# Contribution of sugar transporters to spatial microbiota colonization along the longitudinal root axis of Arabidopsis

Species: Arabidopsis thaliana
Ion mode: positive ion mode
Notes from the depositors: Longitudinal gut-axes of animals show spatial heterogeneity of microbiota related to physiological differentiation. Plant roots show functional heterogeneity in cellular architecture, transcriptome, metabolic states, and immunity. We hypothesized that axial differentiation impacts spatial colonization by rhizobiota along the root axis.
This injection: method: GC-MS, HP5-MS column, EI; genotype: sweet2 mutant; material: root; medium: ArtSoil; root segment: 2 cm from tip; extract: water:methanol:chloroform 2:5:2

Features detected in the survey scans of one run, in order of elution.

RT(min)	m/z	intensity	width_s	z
7.32	85.1	7.3e3	2	-
7.32	99.1	2.5e3	2	-
7.33	191.0	2.6e3	2	-
7.34	116.0	1.9e3	2	-
7.37	201.0	2.9e3	1	-
7.38	117.0	1.2e4	2	-
7.38	129.0	3.4e3	2	-
7.40	128.0	4.3e3	2	-
7.42	355.0	3.8e3	1	1
7.42	267.0	3.5e3	1	-
7.43	216.0	7.9e3	1	1
7.43	188.0	7.7e3	2	-
7.43	114.0	3.8e3	2	-
7.43	189.0	2.1e3	2	-
7.43	231.1	1.8e3	1	1
7.44	102.0	2.4e3	2	-
7.44	146.1	6.0e3	2	-
7.45	116.0	2.3e3	3	-
7.45	179.0	2.1e3	3	-
7.46	106.0	7.5e3	2	-
7.46	178.0	4.4e3	1	-
7.46	82.5	3.5e3	2	-
7.46	195.1	6.6e3	1	1
7.46	104.0	2.3e3	3	-
7.50	89.0	3.4e3	2	-
7.51	189.0	2.8e3	2	-
7.51	207.0	1.4e4	1	1
7.51	86.1	1.3e4	2	-
7.51	250.0	2.8e3	1	-
7.51	204.9	2.2e3	2	-
7.52	265.0	1.4e4	1	1
7.52	249.0	8.9e3	1	-
7.52	191.0	4.4e3	2	-
7.52	250.9	3.6e3	1	1
7.52	192.9	2.2e3	1	-
7.52	285.0	2.0e3	1	-
7.52	188.1	1.9e3	2	-
7.52	353.0	1.8e3	1	1
7.52	187.1	4.8e3	2	-
7.54	355.0	1.9e3	1	1
